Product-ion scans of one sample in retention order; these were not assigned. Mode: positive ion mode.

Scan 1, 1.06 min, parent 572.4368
572.4415 ... 999 | 555.4259 ... 70 | 555.4033 ... 53 | 177.1099 ... 46 | 387.2779 ... 36 | 274.2729 ... 34 | 537.3290 ... 32 | 300.2761 ... 32 | 133.0843 ... 32 | 186.2234 ... 25 | 177.0608 ... 24 | 555.4449 ... 22 | 221.1434 ... 20 | 387.2968 ... 18 | 59.0682 ... 14 | 85.1014 ... 13

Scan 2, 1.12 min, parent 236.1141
172.1172 ... 999 | 236.1142 ... 750 | 204.0903 ... 360 | 219.1735 ... 300 | 116.0497 ... 225 | 219.1349 ... 209 | 158.0065 ... 122 | 98.9788 ... 114 | 128.1448 ... 100 | 180.1156 ... 95 | 59.9916 ... 68 | 116.0585 ... 57 | 57.0740 ... 53 | 177.1469 ... 47 | 72.0789 ... 45 | 135.1147 ... 41 | 57.0836 ... 27

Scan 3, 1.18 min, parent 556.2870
556.2870 ... 999 | 257.1358 ... 335 | 371.2306 ... 175 | 415.2702 ... 164 | 414.1421 ... 107 | 228.1375 ... 105 | 398.1491 ... 105 | 273.1310 ... 92 | 380.1492 ... 80 | 397.1490 ... 70 | 273.1468 ... 69 | 380.1689 ... 54 | 341.1202 ... 52 | 522.2711 ... 48 | 272.2607 ... 46 | 266.1532 ... 46 | 230.2497 ... 42 | 396.1441 ... 42 | 142.0314 ... 33 | 133.0845 ... 32 | 177.1063 ... 28 | 398.1615 ... 28 | 163.1061 ... 27 | 125.1020 ... 23 | 213.1151 ... 20 | 539.4043 ... 16 | 539.4240 ... 16 | 109.1050 ... 15

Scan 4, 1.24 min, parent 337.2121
59.0625 ... 999 | 337.2113 ... 888 | 296.2361 ... 162 | 279.0956 ... 97 | 296.1869 ... 50 | 135.0798 ... 44 | 319.2722 ... 39 | 254.1574 ... 27 | 214.9552 ... 26 | 215.1105 ... 25 | 149.0617 ... 23 | 163.1053 ... 21

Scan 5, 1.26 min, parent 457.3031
457.3069 ... 999 | 59.0626 ... 166 | 399.2434 ... 124 | 229.1284 ... 41 | 127.0794 ... 16 | 378.9005 ... 14 | 337.2188 ... 13 | 421.3414 ... 7 | 88.1082 ... 5

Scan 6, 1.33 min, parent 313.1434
313.1455 ... 999 | 149.0223 ... 687 | 91.0541 ... 500 | 149.0593 ... 448 | 205.0843 ... 199 | 121.0275 ... 161 | 135.0785 ... 42 | 257.1404 ... 38 | 296.2180 ... 32 | 191.1100 ... 31 | 254.2402 ... 30 | 191.0988 ... 29 | 163.0753 ... 24 | 239.0689 ... 23 | 295.1655 ... 20 | 295.2358 ... 20 | 257.2445 ... 17 | 184.1014 ... 14 | 172.1296 ... 14

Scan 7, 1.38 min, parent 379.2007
59.0619 ... 999 | 250.0877 ... 911 | 172.1141 ... 862 | 232.0727 ... 504 | 362.2162 ... 483 | 214.9531 ... 328 | 321.1562 ... 283 | 101.1103 ... 184 | 100.1139 ... 175 | 361.2632 ... 170 | 196.9426 ... 144 | 321.1920 ... 138 | 258.9659 ... 137 | 101.0728 ... 129 | 57.0708 ... 113 | 116.0535 ... 106 | 256.8759 ... 103 | 296.9590 ... 88 | 297.1817 ... 88 | 258.9395 ... 82 | 256.9822 ... 82 | 149.0591 ... 78 | 135.0749 ... 74 | 319.0110 ... 69 | 177.1566 ... 68 | 133.0963 ... 59 | 217.0553 ... 57 | 361.3383 ... 49

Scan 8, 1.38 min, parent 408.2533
408.2576 ... 999 | 88.1126 ... 850 | 172.1162 ... 520 | 321.1487 ... 231 | 391.2822 ... 174 | 149.0196 ... 157 | 283.0493 ... 130 | 225.0685 ... 118 | 299.0811 ... 97 | 391.3372 ... 95 | 116.0510 ... 87 | 223.0617 ... 81 | 391.1057 ... 59 | 208.0316 ... 48 | 209.0280 ... 47 | 251.0520 ... 41 | 207.0300 ... 37 | 59.0620 ... 36 | 195.1196 ... 33 | 163.0782 ... 31 | 130.1579 ... 29 | 149.0451 ... 29 | 195.1311 ... 29 | 390.2041 ... 27 | 373.2591 ... 26 | 133.0952 ... 26 | 279.1610 ... 23 | 267.0205 ... 22

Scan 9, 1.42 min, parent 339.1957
339.1976 ... 999 | 149.0589 ... 199 | 283.1451 ... 162 | 227.0840 ... 102 | 121.0285 ... 84 | 321.1880 ... 83 | 217.1221 ... 66 | 147.0800 ... 61 | 175.1084 ... 58 | 256.9630 ... 57 | 121.0676 ... 44 | 267.1396 ... 42 | 161.0970 ... 40 | 321.2724 ... 38 | 149.0929 ... 36 | 158.9973 ... 36 | 255.1410 ... 34 | 211.0829 ... 33 | 189.1237 ... 27 | 154.9303 ... 24 | 264.1122 ... 23 | 135.1152 ... 22 | 98.9748 ... 22 | 238.1000 ... 18 | 59.0614 ... 17 | 204.0982 ... 17 | 189.1324 ... 16 | 293.2695 ... 16

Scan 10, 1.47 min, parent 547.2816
547.2805 ... 999 | 530.3777 ... 600 | 184.0722 ... 341 | 59.0625 ... 98 | 185.0764 ... 84 | 404.2354 ... 67 | 292.2353 ... 47 | 529.3340 ... 38 | 291.2329 ... 37 | 529.3627 ... 36 | 248.2115 ... 35 | 403.2442 ... 33 | 133.0838 ... 32 | 336.2651 ... 23 | 89.0611 ... 23 | 403.2229 ... 22 | 209.1152 ... 19 | 165.0858 ... 18 | 104.1092 ... 17 | 211.1289 ... 17 | 335.2514 ... 16 | 121.0650 ... 16

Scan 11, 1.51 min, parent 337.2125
59.0626 ... 999 | 337.2139 ... 867 | 135.0783 ... 59 | 116.0517 ... 43 | 215.1399 ... 43 | 159.0790 ... 43 | 172.1119 ... 41 | 148.0246 ... 34 | 319.2690 ... 34 | 149.0986 ... 31 | 279.0946 ... 29 | 187.1126 ... 27 | 279.1100 ... 24

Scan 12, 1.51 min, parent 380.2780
102.1282 ... 999 | 380.2824 ... 443 | 363.3092 ... 165 | 251.0505 ... 152 | 195.1204 ... 126 | 338.9789 ... 96 | 327.2613 ... 84 | 256.9709 ... 69 | 149.0222 ... 63 | 233.0814 ... 62 | 345.1954 ... 54 | 250.0895 ... 46 | 363.1706 ... 44 | 279.1533 ... 39 | 276.0115 ... 38 | 251.0815 ... 37 | 321.1594 ... 31 | 205.0851 ... 25 | 363.2244 ... 22 | 362.3184 ... 22 | 345.2727 ... 21

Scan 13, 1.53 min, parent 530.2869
530.2949 ... 999 | 389.2702 ... 777 | 388.3078 ... 80 | 203.1797 ... 64 | 269.2274 ... 59 | 103.0410 ... 52 | 471.2538 ... 52 | 513.3166 ... 46 | 119.0830 ... 28 | 91.0553 ... 19 | 157.0515 ... 17

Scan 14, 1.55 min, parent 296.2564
149.0227 ... 999 | 279.1589 ... 208 | 205.0838 ... 195 | 121.0285 ... 34 | 296.2575 ... 23

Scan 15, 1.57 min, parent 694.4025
694.4048 ... 999 | 579.5370 ... 484 | 497.2747 ... 102 | 147.0499 ... 47 | 235.0950 ... 35 | 221.0820 ... 19 | 677.3677 ... 17 | 659.3640 ... 16 | 191.0804 ... 15 | 577.6614 ... 15 | 520.3417 ... 15 | 279.1343 ... 13 | 191.0730 ... 13 | 407.2644 ... 10

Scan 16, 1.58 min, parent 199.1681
98.9755 ... 999 | 158.0146 ... 732 | 157.9746 ... 501 | 171.0811 ... 237 | 140.0001 ... 224 | 157.0957 ... 194 | 69.0693 ... 107 | 152.0579 ... 106 | 140.0096 ... 61 | 116.9557 ... 56 | 101.1037 ... 52 | 98.0572 ... 51 | 157.1260 ... 43 | 87.0568 ... 32

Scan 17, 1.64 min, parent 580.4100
522.3555 ... 999 | 184.0720 ... 312 | 580.4113 ... 150 | 302.1451 ... 124 | 301.1419 ... 118 | 520.2560 ... 21

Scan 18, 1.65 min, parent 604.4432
604.4345 ... 999 | 544.3455 ... 363 | 546.3513 ... 284 | 587.4125 ... 211 | 519.3187 ... 149 | 177.1063 ... 66 | 587.2817 ... 65 | 133.0835 ... 52 | 546.3847 ... 47 | 447.2386 ... 38 | 413.2973 ... 37 | 441.3289 ... 28 | 205.0816 ... 26 | 522.2194 ... 21 | 447.2513 ... 19 | 184.0695 ... 18 | 102.1275 ... 18 | 305.2542 ... 16 | 261.2164 ... 15 | 485.2642 ... 10 | 349.2922 ... 8

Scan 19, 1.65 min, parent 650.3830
650.3743 ... 999 | 453.2497 ... 157 | 147.0445 ... 80 | 221.0861 ... 52 | 191.0698 ... 43 | 509.3858 ... 24 | 518.3174 ... 19 | 235.0996 ... 19 | 145.0662 ... 17 | 279.1677 ... 14 | 411.2067 ... 13 | 590.2230 ... 13 | 633.3622 ... 12 | 589.1730 ... 11 | 189.0920 ... 11 | 103.0230 ... 11 | 184.0653 ... 10 | 265.1112 ... 10 | 372.2564 ... 9 | 161.1047 ... 9 | 337.2029 ... 7 | 633.4581 ... 6 | 279.1207 ... 6 | 522.3774 ... 5

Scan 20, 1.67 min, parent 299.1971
299.1954 ... 999 | 187.0014 ... 235 | 130.9368 ... 186 | 243.0650 ... 152 | 281.2591 ... 143 | 282.1772 ... 109 | 264.2625 ... 100 | 282.2837 ... 74 | 282.2464 ... 47 | 194.1917 ... 39 | 59.0616 ... 36 | 264.2818 ... 34 | 166.1647 ... 30 | 96.9508 ... 27 | 153.0176 ... 26 | 151.0278 ... 26 | 281.2971 ... 23 | 84.0838 ... 21 | 198.1289 ... 20 | 281.2808 ... 16 | 247.2469 ... 15 | 208.2105 ... 13 | 81.0688 ... 13 | 71.0925 ... 12 | 282.2631 ... 12 | 151.1053 ... 11 | 68.0616 ... 8 | 57.0698 ... 7

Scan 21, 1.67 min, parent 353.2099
353.2143 ... 999 | 293.1779 ... 530 | 149.0595 ... 246 | 338.2714 ... 133 | 323.2473 ... 106 | 147.0795 ... 105 | 189.1269 ... 80 | 231.1428 ... 76 | 175.1089 ... 68 | 121.0250 ... 63 | 135.0793 ... 56 | 161.0935 ... 55 | 107.0491 ... 51 | 267.1447 ... 48 | 335.1908 ... 46 | 151.0798 ... 44 | 335.2888 ... 43 | 241.1728 ... 43 | 255.1807 ... 42 | 338.2948 ... 38 | 203.1412 ... 37 | 261.2106 ... 31 | 163.1096 ... 28 | 127.0821 ... 23 | 74.0964 ... 23 | 336.3247 ... 22 | 335.2565 ... 22 | 295.2325 ... 20

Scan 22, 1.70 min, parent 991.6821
991.6722 ... 999 | 496.3473 ... 181 | 530.3169 ... 37 | 496.3247 ... 23 | 522.3428 ... 21 | 510.3501 ... 21 | 478.3206 ... 20 | 184.0644 ... 6 | 518.3392 ... 5

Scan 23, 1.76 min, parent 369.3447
369.3479 ... 999 | 59.0632 ... 376 | 309.1592 ... 92 | 214.1572 ... 76 | 352.2941 ... 74 | 352.3092 ... 74 | 183.1068 ... 71 | 95.0869 ... 64 | 83.0878 ... 60 | 179.1150 ... 52 | 301.1413 ... 45 | 282.2776 ... 44 | 102.0939 ... 40 | 205.1269 ... 37 | 351.3093 ... 24 | 266.9759 ... 21 | 257.2395 ... 21

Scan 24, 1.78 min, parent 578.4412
282.2791 ... 999 | 457.2047 ... 897 | 518.2562 ... 853 | 300.2901 ... 675 | 578.4457 ... 486 | 252.2668 ... 45 | 519.2640 ... 31 | 301.1408 ... 29 | 192.9569 ... 24 | 401.1760 ... 21

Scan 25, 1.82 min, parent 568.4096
510.3560 ... 999 | 184.0726 ... 304 | 568.4089 ... 153 | 492.3484 ... 22 | 507.2206 ... 20

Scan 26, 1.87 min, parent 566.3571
566.3594 ... 999 | 367.2861 ... 263 | 508.3090 ... 204 | 508.3446 ... 59 | 549.2769 ... 58 | 463.2276 ... 53 | 59.0618 ... 51 | 533.2379 ... 32 | 549.3794 ... 26 | 336.2014 ... 20 | 533.2280 ... 19 | 506.2078 ... 19 | 472.1688 ... 18 | 428.3360 ... 17 | 339.2805 ... 10 | 472.1880 ... 9 | 367.3218 ... 8 | 149.0172 ... 7 | 506.2903 ... 6

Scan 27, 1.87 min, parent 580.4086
522.3546 ... 999 | 580.4105 ... 186 | 302.1443 ... 131 | 301.1422 ... 105 | 184.0723 ... 103 | 302.3061 ... 83 | 504.3514 ... 35 | 284.2882 ... 26

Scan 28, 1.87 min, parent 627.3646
349.2117 ... 999 | 627.3688 ... 741 | 543.3303 ... 292 | 510.3492 ... 142 | 609.3466 ... 71 | 325.2071 ... 67 | 591.3670 ... 61 | 301.1353 ... 54 | 325.2239 ... 45 | 609.3579 ... 44 | 573.3288 ... 34 | 283.2983 ... 24

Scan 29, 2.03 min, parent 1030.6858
1030.6899 ... 999 | 1019.7112 ... 134 | 510.3564 ... 54 | 532.3335 ... 21 | 524.3729 ... 12 | 1020.6964 ... 10 | 776.0171 ... 8 | 938.5666 ... 7 | 492.3418 ... 7 | 1027.3667 ... 6 | 104.1066 ... 6 | 184.0727 ... 6 | 548.3088 ... 6 | 473.2650 ... 5

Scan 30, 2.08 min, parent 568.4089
510.3568 ... 999 | 568.4089 ... 171 | 184.0730 ... 104 | 492.3452 ... 62 | 104.1063 ... 27

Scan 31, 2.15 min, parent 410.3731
410.3745 ... 999 | 59.0630 ... 219 | 352.3183 ... 29 | 132.1370 ... 26 | 393.2575 ... 21 | 393.3092 ... 17 | 88.1149 ... 12 | 393.2102 ... 11 | 369.2237 ... 11 | 393.3370 ... 9 | 357.2880 ... 9 | 369.1979 ... 7 | 315.0098 ... 6 | 131.0731 ... 5

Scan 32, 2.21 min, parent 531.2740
531.2783 ... 999 | 119.0854 ... 270 | 133.0665 ... 53 | 472.2834 ... 48 | 307.1125 ... 40 | 411.1978 ... 34 | 397.2123 ... 31 | 472.3159 ... 30 | 263.1266 ... 26 | 411.1788 ... 22 | 59.0630 ... 18 | 243.1081 ... 17 | 277.1165 ... 17 | 472.3037 ... 16 | 301.1426 ... 14 | 187.1060 ... 14 | 235.1489 ... 13 | 199.1033 ... 12 | 135.0767 ... 12 | 471.2875 ... 11 | 397.1966 ... 11 | 237.1701 ... 10 | 104.1051 ... 9 | 243.0921 ... 8 | 171.1206 ... 6

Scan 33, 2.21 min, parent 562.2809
502.2620 ... 999 | 441.2096 ... 859 | 562.2787 ... 236 | 503.2567 ... 108 | 459.2231 ... 42 | 161.9637 ... 40 | 501.1707 ... 30 | 162.9545 ... 24

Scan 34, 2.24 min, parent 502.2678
502.2712 ... 999 | 441.2126 ... 204 | 459.2399 ... 70 | 485.3525 ... 43 | 161.9654 ... 24 | 485.3900 ... 10 | 359.2234 ... 9 | 136.9292 ... 7 | 467.4315 ... 7 | 459.2147 ... 7 | 88.1182 ... 7 | 441.2500 ... 7

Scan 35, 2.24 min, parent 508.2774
508.2761 ... 999 | 447.2287 ... 260 | 367.2856 ... 132 | 104.1065 ... 42 | 167.9795 ... 24 | 491.3018 ... 17 | 465.2296 ... 11 | 506.7231 ... 8 | 473.3827 ... 8 | 124.9372 ... 6 | 445.8152 ... 6

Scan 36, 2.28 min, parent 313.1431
149.0229 ... 999 | 295.1951 ... 869 | 91.0539 ... 730 | 313.1471 ... 525 | 205.0885 ... 333 | 296.2783 ... 58 | 281.2438 ... 49 | 121.0302 ... 41 | 296.2115 ... 29 | 295.2794 ... 29 | 268.2586 ... 28 | 267.2747 ... 28 | 239.0678 ... 26 | 229.1613 ... 25 | 187.1049 ... 23 | 183.1317 ... 23 | 57.0721 ... 22 | 263.2392 ... 20

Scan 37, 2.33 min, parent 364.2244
364.2276 ... 999 | 347.2971 ... 323 | 329.2692 ... 261 | 347.3300 ... 165 | 291.2182 ... 157 | 346.3154 ... 123 | 329.1995 ... 120 | 59.0636 ... 110 | 151.0924 ... 104 | 323.2736 ... 99 | 304.2686 ... 77 | 294.2816 ... 57 | 86.0713 ... 55 | 137.0990 ... 52 | 123.0775 ... 49 | 186.0547 ... 45 | 89.0619 ... 42 | 346.2963 ... 41 | 86.0818 ... 41 | 203.1099 ... 32 | 323.2520 ... 20 | 101.0563 ... 19 | 252.0430 ... 18 | 57.0740 ... 17 | 88.1167 ... 10

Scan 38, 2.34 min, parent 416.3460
416.3480 ... 999 | 59.0626 ... 350 | 296.1963 ... 310 | 399.3374 ... 127 | 297.2804 ... 121 | 356.2169 ... 117 | 335.2568 ... 85 | 339.2200 ... 77 | 295.1932 ... 75 | 399.3191 ... 70 | 367.2839 ... 66 | 398.4105 ... 65 | 381.2339 ... 64 | 399.2406 ... 47 | 399.2947 ... 47 | 381.3373 ... 46 | 88.1152 ... 43 | 295.2146 ... 40 | 356.2559 ... 35 | 98.9739 ... 32 | 398.3049 ... 31 | 263.1253 ... 30 | 398.3499 ... 28 | 398.2570 ... 28 | 375.2620 ... 27 | 365.3080 ... 27 | 324.2196 ... 25 | 321.2706 ... 25

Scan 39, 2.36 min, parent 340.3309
282.2793 ... 999 | 323.2867 ... 310 | 59.0634 ... 191 | 322.2140 ... 97 | 239.1369 ... 94 | 323.2562 ... 65 | 305.2836 ... 63 | 298.3187 ... 62 | 313.3199 ... 51 | 102.0954 ... 50 | 123.1143 ... 48 | 323.2143 ... 39 | 266.2681 ... 35 | 125.1347 ... 32 | 95.0812 ... 28 | 299.1774 ... 25 | 102.0880 ... 22

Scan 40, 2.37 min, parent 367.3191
88.1123 ... 999 | 89.1154 ... 348 | 367.3167 ... 292 | 322.3110 ... 176 | 349.3132 ... 48 | 88.0764 ... 38 | 279.1646 ... 34 | 350.2649 ... 29

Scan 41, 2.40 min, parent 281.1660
151.0273 ... 999 | 150.0258 ... 748 | 149.0217 ... 611 | 281.1663 ... 353 | 207.0904 ... 162 | 206.0901 ... 83 | 121.0281 ... 41 | 123.0345 ... 38 | 122.0306 ... 37 | 253.1791 ... 26

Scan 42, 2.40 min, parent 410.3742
410.3745 ... 999 | 59.0641 ... 101 | 328.2245 ... 87 | 132.1370 ... 86 | 155.1147 ... 76 | 328.2461 ... 48 | 393.3300 ... 42 | 393.3535 ... 42 | 172.1441 ... 41 | 375.3233 ... 41 | 109.1033 ... 39 | 253.0556 ... 34 | 327.2125 ... 29 | 393.2796 ... 21 | 352.2310 ... 20 | 150.0273 ... 20

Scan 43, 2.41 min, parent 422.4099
321.2093 ... 999 | 422.4138 ... 324 | 381.2305 ... 110 | 405.2943 ... 78 | 379.3755 ... 65 | 362.2420 ... 43 | 334.3059 ... 34 | 387.3261 ... 22 | 379.3600 ... 21 | 313.2455 ... 20

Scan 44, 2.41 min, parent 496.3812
283.1734 ... 999 | 479.4009 ... 580 | 317.3134 ... 327 | 479.3833 ... 215 | 184.0731 ... 172 | 461.4009 ... 165 | 242.2859 ... 141 | 133.0855 ... 121 | 177.1094 ... 102 | 317.2957 ... 86 | 89.0586 ... 84 | 93.0532 ... 74 | 443.3892 ... 61 | 104.1041 ... 58 | 167.9791 ... 50 | 242.2995 ... 45 | 438.3585 ... 40 | 109.1048 ... 40 | 435.2227 ... 40 | 85.0999 ... 36 | 124.9996 ... 32 | 435.2560 ... 30 | 59.0638 ... 30 | 214.0700 ... 28 | 86.0960 ... 27 | 184.0824 ... 26 | 75.0472 ... 25

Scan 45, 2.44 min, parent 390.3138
336.3308 ... 999 | 355.2797 ... 915 | 390.3124 ... 664 | 319.3011 ... 557 | 373.2322 ... 465 | 349.0713 ... 450 | 373.3047 ... 310 | 355.3018 ... 277 | 133.0996 ... 216 | 372.3282 ... 207 | 161.1285 ... 136 | 155.1102 ... 133 | 137.0976 ... 125 | 121.0986 ... 118 | 109.0991 ... 112 | 67.0559 ... 110 | 372.3056 ... 103 | 307.1396 ... 94 | 123.0769 ... 89 | 354.3415 ... 76 | 139.1162 ... 63 | 123.1152 ... 59 | 355.3191 ... 50 | 354.3127 ... 50 | 83.0916 ... 49 | 332.2003 ... 49 | 71.0855 ... 23 | 59.0601 ... 21

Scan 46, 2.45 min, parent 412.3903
412.3933 ... 999 | 376.3216 ... 488 | 59.0622 ... 212 | 377.3386 ... 105 | 371.2191 ... 81 | 395.3531 ... 46 | 371.2357 ... 43 | 395.2729 ... 38 | 395.2967 ... 38 | 359.3345 ... 29 | 88.1118 ... 27 | 193.0592 ... 21 | 109.1042 ... 12

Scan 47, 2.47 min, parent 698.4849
698.4863 ... 999 | 524.3782 ... 959 | 515.3627 ... 191 | 184.0772 ... 99 | 639.3509 ... 75 | 506.3453 ... 49 | 639.3882 ... 41 | 638.1850 ... 41 | 638.2189 ... 27 | 546.3558 ... 25

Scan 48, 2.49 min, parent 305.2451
305.2409 ... 999 | 127.1124 ... 38 | 201.1654 ... 35 | 288.1516 ... 32 | 133.0986 ... 21 | 263.1413 ... 20 | 114.0582 ... 20 | 59.0670 ... 19 | 184.9839 ... 8

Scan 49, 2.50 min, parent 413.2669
413.2660 ... 999 | 301.1412 ... 69 | 59.0641 ... 47 | 372.2329 ... 29 | 336.1947 ... 27 | 353.2147 ... 14 | 324.3098 ... 14 | 88.1128 ... 12 | 377.3347 ... 11 | 84.0818 ... 9 | 189.0153 ... 8

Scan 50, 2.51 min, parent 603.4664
321.2093 ... 999 | 603.4658 ... 910 | 348.2909 ... 55 | 542.2226 ... 25 | 339.2122 ... 24

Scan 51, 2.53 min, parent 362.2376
321.2083 ... 999 | 327.2561 ... 196 | 345.2701 ... 115 | 309.2459 ... 87 | 277.2182 ... 56 | 302.1482 ... 47 | 295.2299 ... 46 | 339.2256 ... 37 | 345.2481 ... 32 | 81.0731 ... 31 | 327.2892 ... 31 | 291.2326 ... 29 | 321.2631 ... 24

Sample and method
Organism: Mus musculus
Treatment: high-fat diet plus streptozotocin
Material: dorsal root ganglia
Time: 24 weeks of age
Strain: C57BL/6
Title: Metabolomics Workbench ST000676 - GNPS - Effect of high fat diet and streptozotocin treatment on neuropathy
